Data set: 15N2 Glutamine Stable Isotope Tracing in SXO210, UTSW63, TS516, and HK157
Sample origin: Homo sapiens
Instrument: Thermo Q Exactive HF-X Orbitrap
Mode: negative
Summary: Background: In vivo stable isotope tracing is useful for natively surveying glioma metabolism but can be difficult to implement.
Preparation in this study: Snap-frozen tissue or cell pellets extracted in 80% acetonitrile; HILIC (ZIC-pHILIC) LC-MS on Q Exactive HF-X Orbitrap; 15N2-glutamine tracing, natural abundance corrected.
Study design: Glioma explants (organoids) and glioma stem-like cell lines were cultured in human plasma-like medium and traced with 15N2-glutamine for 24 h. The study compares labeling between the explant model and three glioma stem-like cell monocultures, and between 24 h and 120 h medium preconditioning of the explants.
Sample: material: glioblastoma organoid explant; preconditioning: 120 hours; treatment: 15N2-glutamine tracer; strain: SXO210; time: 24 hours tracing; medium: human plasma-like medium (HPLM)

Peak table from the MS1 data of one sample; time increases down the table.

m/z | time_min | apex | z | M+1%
110.025 | 2.26 | 4.5e5 | - | -
475.162 | 2.26 | 3.4e5 | - | -
183.103 | 2.26 | 2.9e5 | - | -
528.310 | 2.26 | 2.4e5 | - | -
127.077 | 2.26 | 2.0e5 | - | -
76.958 | 2.26 | 1.3e5 | - | -
171.066 | 2.28 | 8.2e5 | - | -
494.326 | 2.28 | 6.1e5 | 1 | 42
530.303 | 2.28 | 5.3e5 | 1 | 25
299.259 | 2.28 | 4.8e5 | - | -
181.992 | 2.28 | 4.1e5 | - | -
497.168 | 2.28 | 3.3e5 | - | -
502.295 | 2.28 | 3.2e5 | - | -
242.169 | 2.28 | 1.9e5 | - | -
474.257 | 2.28 | 1.9e5 | 2 | 91
504.310 | 2.28 | 1.4e5 | - | -
407.221 | 2.28 | 1.3e5 | - | -
827.566 | 2.28 | 1.0e5 | - | -
149.061 | 2.30 | 8.6e5 | - | -
297.244 | 2.30 | 7.2e5 | 1 | 19
450.300 | 2.30 | 4.0e5 | - | -
271.228 | 2.30 | 3.9e5 | - | -
83.025 | 2.30 | 3.2e5 | - | -
199.098 | 2.30 | 3.2e5 | - | -
228.205 | 2.30 | 2.7e5 | - | -
135.947 | 2.30 | 2.7e5 | - | -
269.213 | 2.30 | 2.6e5 | - | -
619.290 | 2.30 | 2.5e5 | - | -
133.087 | 2.30 | 2.1e5 | - | -
264.124 | 2.30 | 2.1e5 | - | -
115.004 | 2.30 | 2.0e5 | - | -
204.124 | 2.30 | 1.9e5 | - | -
476.279 | 2.30 | 1.8e5 | - | -
590.314 | 2.30 | 1.7e5 | - | -
211.061 | 2.30 | 1.7e5 | - | -
391.286 | 2.30 | 1.5e5 | - | -
256.086 | 2.30 | 1.3e5 | - | -
773.534 | 2.30 | 1.2e5 | - | -
468.250 | 2.30 | 1.1e5 | - | -
466.331 | 2.32 | 9.6e5 | 1 | 27
157.051 | 2.32 | 7.3e5 | - | -
462.258 | 2.32 | 6.2e5 | - | -
95.025 | 2.32 | 4.5e5 | - | -
449.250 | 2.32 | 3.4e5 | - | -
123.056 | 2.32 | 2.5e5 | - | -
255.114 | 2.32 | 2.0e5 | - | -
181.062 | 2.32 | 1.8e5 | - | -
213.077 | 2.32 | 1.8e5 | - | -
723.498 | 2.32 | 1.6e5 | - | -
300.491 | 2.32 | 9.6e4 | - | -
202.109 | 2.34 | 2.6e5 | - | -
301.218 | 2.34 | 1.2e5 | - | -
127.015 | 2.34 | 1.2e5 | - | -
438.300 | 2.36 | 3.6e5 | - | -
856.512 | 2.36 | 1.7e5 | - | -
825.586 | 2.36 | 1.7e5 | - | -
772.551 | 2.36 | 1.5e5 | - | -
867.596 | 2.36 | 1.4e5 | - | -
701.514 | 2.36 | 1.4e5 | - | -
846.624 | 2.36 | 1.3e5 | - | -
93.175 | 2.36 | 1.3e5 | - | -
127.040 | 2.36 | 1.2e5 | - | -
746.515 | 2.36 | 1.1e5 | - | -
139.007 | 2.38 | 7.3e5 | - | -
774.530 | 2.38 | 1.6e5 | - | -
568.269 | 2.38 | 1.5e5 | - | -
802.562 | 2.38 | 1.4e5 | - | -
224.093 | 2.38 | 1.4e5 | - | -
92.839 | 2.38 | 1.2e5 | - | -
121.033 | 2.38 | 1.2e5 | - | -
845.612 | 2.38 | 1.2e5 | - | -
92.951 | 2.38 | 1.1e5 | - | -
152.072 | 2.38 | 1.1e5 | - | -
321.220 | 2.39 | 2.5e5 | - | -
225.203 | 2.39 | 1.8e5 | - | -
431.219 | 2.39 | 1.4e5 | - | -
218.986 | 2.39 | 1.4e5 | - | -
118.993 | 2.39 | 1.3e5 | - | -
122.072 | 2.39 | 1.2e5 | - | -
99.045 | 2.39 | 1.2e5 | - | -
121.005 | 2.39 | 1.1e5 | - | -
146.046 | 2.41 | 1.9e5 | - | -
239.093 | 2.41 | 1.3e5 | - | -
524.300 | 2.41 | 1.3e5 | - | -
137.971 | 2.41 | 1.1e5 | - | -
211.134 | 2.41 | 1.1e5 | - | -
795.539 | 2.41 | 9.1e4 | - | -
354.994 | 2.41 | 8.0e4 | - | -
450.359 | 2.43 | 1.9e5 | - | -
76.983 | 2.43 | 1.4e5 | - | -
89.045 | 2.43 | 1.1e5 | - | -
248.054 | 2.43 | 1.0e5 | - | -
165.059 | 2.45 | 5.0e5 | - | -
143.035 | 2.45 | 4.3e5 | - | -
111.009 | 2.45 | 1.4e5 | - | -
452.339 | 2.45 | 1.3e5 | - | -
447.065 | 2.45 | 1.3e5 | - | -
454.318 | 2.47 | 2.5e5 | - | -
162.894 | 2.47 | 1.6e5 | - | -
144.976 | 2.47 | 1.5e5 | - | -
